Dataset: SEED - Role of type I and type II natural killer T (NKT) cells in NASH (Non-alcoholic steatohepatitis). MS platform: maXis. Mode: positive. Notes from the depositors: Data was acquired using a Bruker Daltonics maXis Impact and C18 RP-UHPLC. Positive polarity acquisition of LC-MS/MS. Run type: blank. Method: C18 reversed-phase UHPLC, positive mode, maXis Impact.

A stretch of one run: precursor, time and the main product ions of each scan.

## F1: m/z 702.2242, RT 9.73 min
355.0760 100
698.9674 84
299.0678 56
359.0340 52
223.0665 44
356.0755 43
371.1056 38
699.4696 37
429.0963 30
698.4634 27
285.0133 25
360.0368 19
357.0760 16
699.9736 15
372.1092 14
430.0995 12
224.0681 12
300.0686 12

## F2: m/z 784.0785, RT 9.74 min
233.1780 100
117.0907 79
175.1372 72
184.0771 49
291.2172 47
309.2888 44
186.1280 37
87.0474 32
781.5340 31

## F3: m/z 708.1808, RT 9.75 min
708.1827 100
357.0718 11
706.4805 9
705.4922 9
225.0612 8
705.4526 6
301.0636 6
358.0722 6
359.0343 6
287.0077 6
361.0346 6
299.0704 6
373.1056 6
705.9829 6
355.0747 5
432.0952 4
375.1016 4
356.0784 4

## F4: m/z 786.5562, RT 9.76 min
786.5560 100
117.0936 14
233.1800 9
175.1345 7
186.1250 7
87.0441 4
184.0786 4
389.2588 3
371.2478 3
291.2211 3
487.3322 2
255.1642 2
429.2857 2
737.5271 2
244.1730 2

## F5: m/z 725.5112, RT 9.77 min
87.0453 100
203.1327 30
309.2853 20
175.1366 17
261.1713 13
704.9806 13
117.0925 12
145.0897 11
319.2202 9
704.4815 9
725.5138 8
88.0490 7
81.0325 7
158.9678 6

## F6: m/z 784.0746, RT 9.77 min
117.0928 100
175.1353 81
233.1762 51
186.1268 36
157.1042 25
447.2977 19
371.2500 17
291.2245 16
215.1465 16
389.2516 13
184.0766 13
309.2862 12
273.1922 11
313.2010 11
59.0522 10
226.9561 10
216.9265 10

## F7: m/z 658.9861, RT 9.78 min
157.1244 100
657.4681 64
99.0840 48
657.3782 43
226.9565 31
641.3455 31
655.4182 30
158.9628 30

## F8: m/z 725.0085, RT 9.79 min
87.0459 100
203.1319 23
261.1752 19
117.0918 17
309.2858 14
704.4766 12
704.9824 10
417.2555 9
145.0887 9
200.1239 8
88.0485 7
81.0321 7
233.1799 7
707.4683 6
475.2970 5
705.4863 5
359.2087 5
175.1365 4

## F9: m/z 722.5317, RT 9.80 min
87.0455 100
203.1312 28
117.0935 10
145.0887 8
309.2850 8
261.1723 8
417.2549 7
175.1362 7
233.1768 7
200.1270 6
341.2059 6
591.3917 5
319.2180 5
157.1250 5
359.2126 4
475.2920 4
649.4232 4
226.9563 4

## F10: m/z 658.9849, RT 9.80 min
99.0814 100
157.1251 89
657.4748 59
90.9782 35
320.8705 34
655.4414 32
117.0929 30
215.1707 28
657.3779 28
216.9266 27
115.0744 25

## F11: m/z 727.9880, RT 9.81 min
727.9902 100
87.0457 22
203.1321 7
704.4834 4
704.9871 3
417.2570 2
261.1752 2
341.1982 2
200.1261 2
99.0817 2
475.2966 2
145.0878 1
319.2179 1
81.0326 1
229.1484 1
707.4673 1
705.4894 1
725.5018 1

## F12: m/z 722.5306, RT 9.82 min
87.0456 100
203.1318 30
117.0928 15
261.1741 12
145.0899 10
229.1470 8
175.1365 8
200.1263 7
233.1775 6
309.2823 6
704.4882 6
417.2582 6
319.2170 6
204.1324 5
475.2993 5
81.0312 5
707.4574 5
359.2085 5

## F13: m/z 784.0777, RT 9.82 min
117.0934 100
175.1351 90
233.1794 52
186.1275 46
215.1494 33
87.0450 27
447.3011 23
157.1068 20
244.1741 20
313.2071 18
389.2531 14
291.2236 14
115.0752 14
331.2201 12
184.0759 12
545.3796 11
118.0960 10
81.0317 10

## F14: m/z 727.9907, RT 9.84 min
727.9904 100
87.0463 23
704.9849 5
203.1322 5
704.4824 5
261.1768 3
200.1262 2
533.3400 2
309.2844 2
417.2534 2
341.1983 2
705.4741 2
475.2952 2
359.2129 2
591.3836 2
226.9519 1
145.0896 1
88.0488 1

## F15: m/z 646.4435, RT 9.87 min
646.4448 100
157.1260 13
623.4389 7
643.4550 6
623.9401 3
371.2533 2
346.8018 2
429.2924 2
644.4489 2
627.4634 2
158.9677 2
115.0734 2
353.2322 2
97.0677 2

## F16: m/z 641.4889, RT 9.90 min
157.1266 100
87.0472 25
117.0945 20
215.1711 20
89.0610 20
429.2970 18
233.1845 15
175.1364 14

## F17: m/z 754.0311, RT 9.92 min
87.0453 100
319.2194 16
203.1310 15
115.0780 15
145.0898 15
117.0925 14
233.1774 11
200.1243 9
175.1356 9
226.9575 8
216.9267 8
309.2838 7
734.0040 7
261.1740 7
591.3792 6
158.9642 6
733.5060 5

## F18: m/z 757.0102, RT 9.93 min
757.0114 100
87.0455 22
203.1312 8
261.1721 4
145.0867 3
229.1479 3
200.1253 3
727.9893 2
359.2076 2
258.1668 2
734.0157 2
727.4779 2
755.4883 2
309.2810 2
475.2957 2
115.0771 2

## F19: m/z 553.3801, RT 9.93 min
550.6390 100
553.3812 88
551.6428 63
158.9662 6
551.3732 5
298.3540 5
87.0461 5
184.8927 4
90.9756 4

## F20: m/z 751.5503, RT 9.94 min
87.0459 100
203.1311 30
117.0913 16
145.0896 15
261.1741 12
749.5027 11
175.1363 10
200.1252 9
417.2496 8
748.5007 7
319.2158 7
88.0487 6
226.9575 6
341.2028 5
533.3420 5
359.2112 5
229.1494 5
261.1420 4

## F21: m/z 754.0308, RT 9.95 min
87.0461 100
203.1310 27
261.1745 15
117.0941 13
145.0897 12
200.1243 11
734.0063 9
733.5065 9
175.1362 7
417.2514 7
204.1310 6
475.2968 6
115.0763 6
319.2140 5
233.1787 5
99.0819 5
341.1966 4
157.1252 4

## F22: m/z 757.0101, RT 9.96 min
757.0097 100
87.0458 19
203.1306 7
200.1248 4
734.0112 3
229.1472 2
733.5052 2
261.1736 2
341.2017 2
145.0877 2
649.4213 1
754.0398 1
754.5325 1
457.2873 1
417.2544 1
707.4605 1
591.3798 1
157.1255 1

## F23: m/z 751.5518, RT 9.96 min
87.0461 100
203.1312 35
117.0932 21
261.1737 15
145.0876 10
319.2194 9
175.1366 9
200.1241 9
233.1794 7
157.1245 6
417.2530 6
533.3383 6
733.5053 6
258.1740 5
748.5063 5
707.4709 5
399.2424 4
475.2941 4

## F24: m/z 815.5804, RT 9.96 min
815.5756 100
117.0934 9
175.1357 5
233.1788 5
184.0759 5
186.1282 4
291.2241 3
87.0461 3
679.4752 3
157.1054 3
389.2546 2
309.2815 2

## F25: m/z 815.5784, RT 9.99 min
815.5766 100
117.0926 13
175.1350 10
233.1776 6
186.1266 4
184.0768 4
157.1070 4
389.2589 3
215.1506 2
813.6078 2
331.2162 2
487.3357 2
87.0460 2
291.2257 2
226.9601 2
309.2851 1
429.2830 1
313.2036 1

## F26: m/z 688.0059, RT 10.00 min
685.4661 100
686.4641 81
157.1248 38
87.0466 24
117.0946 19
177.1175 19
216.9272 19
686.1304 18
81.0313 16
684.9880 16
685.3633 16
73.0299 15
684.4622 15
371.2388 14
444.7870 13

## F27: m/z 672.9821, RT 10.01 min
669.9436 100
157.1235 56
669.4371 55
670.4517 39
99.0819 25
87.0462 20
215.1700 20
670.9423 18
671.4749 18
352.8452 14
115.0767 13
652.4648 13
646.4338 13
309.2885 10
117.0940 10
669.3754 10
177.1213 9
420.8101 9

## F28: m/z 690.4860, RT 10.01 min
690.4840 100
216.9259 9
226.9523 8
157.1253 7
687.4746 7
158.9671 5
688.4752 5
87.0449 4
444.7801 4
215.1693 4

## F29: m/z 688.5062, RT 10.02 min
685.4609 100
686.4680 85
157.1245 79
226.9548 36
685.4135 35
686.7981 27
99.0819 27
87.0449 23

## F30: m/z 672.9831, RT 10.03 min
157.1251 100
669.9456 100
669.4460 94
670.4362 40
99.0813 40
652.4590 31
670.9541 25
115.0774 24
652.9570 23
87.0456 21
158.1278 20
429.2944 20
215.1684 18
175.1380 15
117.0943 12
206.1422 11
671.4346 9
233.1785 9

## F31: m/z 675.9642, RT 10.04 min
675.9642 100
157.1252 11
652.9611 7
652.4589 5
115.0764 4
371.2498 4
309.2811 3
87.0469 3
653.4612 3
215.1693 2
673.5759 2
233.1812 2
99.0835 2
429.2857 2
640.4241 2
81.0323 2

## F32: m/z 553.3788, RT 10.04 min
550.6402 100
553.3802 92
551.6438 61
551.3763 15
551.7217 11
90.9802 7
226.9586 7
158.9675 6
216.9262 5
242.8541 5
551.4626 4
177.1199 4

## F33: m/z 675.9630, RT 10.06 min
675.9645 100
157.1252 13
652.9577 5
652.4570 5
99.0827 5
653.4599 4
215.1653 3
655.4241 2
115.0775 2
673.4619 2
226.9558 2
216.9251 2
673.4191 2
81.0333 2
372.2508 2
371.2491 2
309.2867 2
89.0576 2

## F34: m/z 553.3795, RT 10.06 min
550.6375 100
553.3809 73
551.6408 51
551.3833 8
551.7134 8
184.8889 6
158.9662 5
226.9551 4
284.8167 4
551.5641 4
87.0449 4
327.2061 3
133.0857 3
282.3238 3

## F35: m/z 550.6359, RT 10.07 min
550.6376 100
184.8934 5
309.2850 4
298.3531 3
310.2816 3
216.9255 3
548.3735 3
298.8748 3
177.1125 2

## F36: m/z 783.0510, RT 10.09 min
87.0454 100
203.1326 28
261.1740 19
117.0932 16
145.0875 10
779.5300 10
175.1342 9
783.0584 8
200.1242 8
762.5302 8
319.2187 7
233.1762 7
229.1432 6
309.2801 5
204.1343 5
88.0486 5
780.5345 5
457.2845 4

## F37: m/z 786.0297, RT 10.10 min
786.0313 100
87.0459 20
203.1303 6
200.1252 6
261.1733 4
145.0888 3
783.5522 3
417.2495 3
117.0922 2
81.0325 2
783.2052 2
533.3409 2
783.0495 2
226.9591 2
229.1508 2
763.0329 2
762.5245 2
756.5056 2

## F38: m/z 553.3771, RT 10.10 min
550.6380 100
553.3776 82
551.6420 56
158.9680 9
90.9776 8
184.8892 7
551.3733 6
216.9230 5
133.0890 4
551.7151 4
87.0452 4
551.5109 4
177.1118 3

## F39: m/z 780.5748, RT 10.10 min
87.0454 100
203.1300 32
200.1242 13
145.0871 13
117.0930 12
233.1772 11
261.1747 9
319.2158 9
417.2509 8
175.1356 8
88.0495 8
475.2952 7
157.1251 7
778.5393 6
229.1437 6
779.0174 5
309.2888 5
707.4521 5

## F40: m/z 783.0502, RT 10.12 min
87.0451 100
203.1305 38
261.1734 17
200.1265 15
117.0927 15
783.0497 11
175.1351 10
145.0887 9
417.2508 9
229.1445 9
533.3412 8
233.1789 8
475.2942 7
204.1356 6
319.2167 6
359.2093 6
457.2870 6
399.2394 6

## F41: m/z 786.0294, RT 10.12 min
786.0310 100
87.0455 17
203.1320 7
261.1734 4
200.1256 4
783.5461 3
145.0887 3
417.2513 2
319.2183 2
341.2046 2
784.0573 2
399.2433 1
762.5222 1
707.4613 1
783.0508 1
475.2949 1
591.3788 1
533.3385 1

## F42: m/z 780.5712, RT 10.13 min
87.0454 100
203.1318 33
117.0929 18
261.1741 17
200.1235 15
145.0875 14
258.1696 8
229.1486 7
99.0805 7
88.0482 6
175.1359 6
233.1799 6
707.4618 5
341.2037 5
417.2508 5
762.5301 5
262.1760 4
255.1609 4

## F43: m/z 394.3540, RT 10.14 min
394.3537 100
134.0973 12
322.2608 9
323.2637 5
90.9769 4
377.1867 3
135.1019 2
158.9674 2
324.2738 1

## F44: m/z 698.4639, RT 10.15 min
698.4647 100
87.0456 23
226.9570 18
283.2647 10
309.2856 8
310.2923 8
675.4491 7
158.9685 7
175.1335 6
90.9774 5
696.4913 5
669.4527 5

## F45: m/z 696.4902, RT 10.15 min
226.9558 100
309.2841 54
87.0449 43
283.2686 29
696.4846 24
693.4829 23

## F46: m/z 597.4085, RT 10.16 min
597.4076 100
226.9529 16
158.9674 14
595.3985 8
90.9778 8
133.0901 6

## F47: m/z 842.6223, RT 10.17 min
117.0929 100
175.1371 79
233.1781 40
186.1248 37
87.0455 35
215.1507 28
291.2245 21
226.9530 18
840.9181 17
176.1440 16
309.2824 15
99.0837 14
757.0034 13
292.2248 12
840.5375 12
313.2039 12

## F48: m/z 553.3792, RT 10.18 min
550.6400 100
553.3801 97
551.6436 58
551.3667 7
90.9783 6
133.0876 5
158.9683 4
296.3459 3
184.8929 3
551.7124 3
216.9260 3
177.1133 3

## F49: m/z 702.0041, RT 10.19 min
698.9677 100
698.4654 93
699.4683 84
157.1254 75
99.0819 34
226.9563 28
117.0946 18
699.9722 17
215.1681 17
681.4810 16
681.9794 16
700.4790 15
698.4093 15
216.9266 14
115.0784 13
206.1460 12
158.9678 12
283.2704 11

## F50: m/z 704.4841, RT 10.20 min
704.4816 100
157.1249 12
226.9566 5
701.4882 4
87.0452 3
99.0808 2
681.4771 2
115.0757 2
215.1660 2
702.4780 2
681.9818 2
158.9638 2
429.2905 2
177.1256 2
411.2800 1
206.1399 1

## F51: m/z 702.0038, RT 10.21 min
698.9644 100
157.1248 98
698.4662 89
699.4671 51
226.9554 42
699.9826 23
99.0823 22
681.4815 21
158.1304 19
117.0931 18
371.2491 17
175.1339 16
177.1223 15
158.9677 15
87.0433 14
700.4434 12
215.1688 11
429.2879 11

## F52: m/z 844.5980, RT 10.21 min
844.5981 100
175.1365 13
117.0923 12
233.1784 8
186.1273 7
215.1486 3
291.2236 3
157.1071 2
842.6328 2
842.5912 2
389.2553 2
87.0449 2
487.3326 2
226.9503 1
841.5692 1
99.0824 1
255.1623 1
842.1128 1

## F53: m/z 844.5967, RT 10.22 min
844.5984 100
117.0927 12
233.1770 7
175.1357 6
186.1288 4
215.1498 3
291.2183 3
87.0463 3
244.1707 2
447.3005 2
842.6136 2
371.2469 2
157.1219 2
487.3355 2
226.9551 2
841.5786 2
814.5536 2
737.5125 2

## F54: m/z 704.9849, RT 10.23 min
704.9838 100
157.1248 10
681.4786 5
99.0830 4
215.1682 4
226.9545 3
703.4689 3
206.1447 3
87.0429 3
371.2477 2
177.1202 2
353.2332 2
702.4843 2
681.9694 2
158.1300 2
158.9653 2
115.0786 2
80.9485 2

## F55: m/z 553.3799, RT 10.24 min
550.6388 100
553.3802 91
551.6423 49
158.9659 6
216.9250 5
87.0467 5
90.9793 5
184.8949 5
551.3600 4
551.2268 4
284.8167 3
161.0820 3

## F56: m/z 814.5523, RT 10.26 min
814.5510 100
87.0453 20
203.1325 5
261.1744 4
145.0890 3
200.1257 3
812.0648 2
417.2532 2
117.0922 2
591.3744 2
309.2870 2
812.5764 2
229.1465 1
233.1777 1
319.2178 1
204.1361 1
649.4250 1
707.4658 1

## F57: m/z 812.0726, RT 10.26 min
87.0454 100
203.1303 41
200.1253 26
261.1755 22
145.0877 15
812.0640 14
175.1352 12
258.1692 11
117.0938 10
229.1488 9
204.1348 8
792.0510 6
88.0498 6
233.1774 6
649.4244 6
81.0339 6
341.2032 6
417.2565 6

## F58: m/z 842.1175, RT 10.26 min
117.0931 100
175.1349 86
186.1282 51
157.1067 48
233.1774 41
87.0463 39
216.9284 21
291.2229 21
417.2521 17
115.0785 16
842.1295 16
200.1285 15
815.0482 15
839.5321 15
273.1893 14
563.3711 14
679.4769 14
215.1505 13

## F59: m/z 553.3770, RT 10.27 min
550.6373 100
553.3789 97
551.6426 70
226.9576 7
90.9785 5
87.0438 5
551.5856 4
216.9243 4
282.3215 4
298.3515 4
133.0883 4
158.9636 3
284.8159 3

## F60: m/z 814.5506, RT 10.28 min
814.5498 100
87.0454 21
203.1311 7
200.1255 4
812.5775 3
145.0884 3
261.1740 3
812.0737 3
117.0936 3
229.1474 2
417.2523 2
81.0325 2
341.1996 2
475.2964 2
319.2183 2
533.3390 2
204.1360 2
791.5439 1

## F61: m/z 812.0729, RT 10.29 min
87.0454 100
203.1301 43
200.1252 20
117.0935 20
145.0887 17
812.0775 15
261.1761 13
319.2158 10
233.1782 8
417.2574 8
791.5458 8
99.0825 7
175.1351 7
258.1698 6
341.1944 6
707.4729 6
115.0776 5
81.0313 5

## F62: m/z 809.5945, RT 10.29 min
87.0454 100
203.1312 37
145.0881 17
200.1270 17
117.0933 15
261.1732 12
229.1441 8
233.1777 8
175.1356 8
319.2156 8
341.2034 6
417.2480 6
258.1673 6
707.4662 5
99.0827 5
475.2935 5
255.1620 4
649.4299 4

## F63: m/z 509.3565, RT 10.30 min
509.3533 100
184.8931 8
507.3370 8
133.0849 8
107.9685 7
158.9663 5

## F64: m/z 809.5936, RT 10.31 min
87.0455 100
203.1320 24
200.1249 12
117.0913 11
261.1747 10
145.0886 10
175.1367 8
229.1481 7
233.1778 7
417.2533 7
81.0324 6
591.3871 5
533.3336 5
319.2165 4
341.1996 4
475.2906 4
765.5099 4
88.0492 4

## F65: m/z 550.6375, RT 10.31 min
550.6374 100
309.2863 6
310.2878 4
216.9274 3
215.0154 3
80.9485 2
184.8949 2
107.9676 2
327.1388 2

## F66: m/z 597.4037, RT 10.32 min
597.4084 100
226.9551 25
158.9655 21
89.0619 7
90.9784 6
133.0862 4

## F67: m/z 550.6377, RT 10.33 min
550.6381 100
309.2841 6
240.9196 4
158.9638 4
90.9809 3
298.3610 3
226.9561 2
282.3170 2

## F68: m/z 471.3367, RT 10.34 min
471.3362 100
469.3637 6
80.9486 6
90.9794 5

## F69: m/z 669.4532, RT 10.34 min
669.4464 100
226.9555 17
87.0455 17
158.9670 16
667.1157 11
216.9271 10
667.4509 9
666.7824 7
597.3989 5

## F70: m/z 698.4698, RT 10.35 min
698.4672 100
226.9554 17
157.1258 12
158.9653 11
310.2840 7
283.2703 7
309.2847 6
87.0458 6
675.4706 6
696.8181 5

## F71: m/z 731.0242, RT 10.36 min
727.4838 100
727.9866 98
157.1246 96
729.4884 40
728.4887 35
215.1639 22
87.0445 22
99.0822 21
728.9988 19
226.9528 17
710.9965 13
206.1438 12
115.0771 11
729.3931 10
158.1245 9
704.5017 8
727.3869 8
158.9678 8

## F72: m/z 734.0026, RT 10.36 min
734.0049 100
157.1235 11
226.9562 5
99.0822 4
177.1238 4
215.1660 3
115.0785 3
87.0455 3
710.4954 3
711.5001 3
731.4848 3
158.9668 3
81.0321 3
158.1297 2
208.8953 2
730.4401 2
353.2357 2
206.1423 2

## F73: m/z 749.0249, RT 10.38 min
749.0277 100
747.5033 28
157.1253 18
87.0448 6
226.9537 5
175.1342 4
216.9248 4

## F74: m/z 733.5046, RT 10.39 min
733.5027 100
157.1247 13
215.1690 4
99.0828 4
710.4930 3
226.9560 3
177.1224 3
730.4868 2
206.1431 2
273.2116 2
353.2344 2
158.1270 2
545.3737 2
87.0471 2
115.0761 2
731.5106 2
371.2418 2
429.2891 2
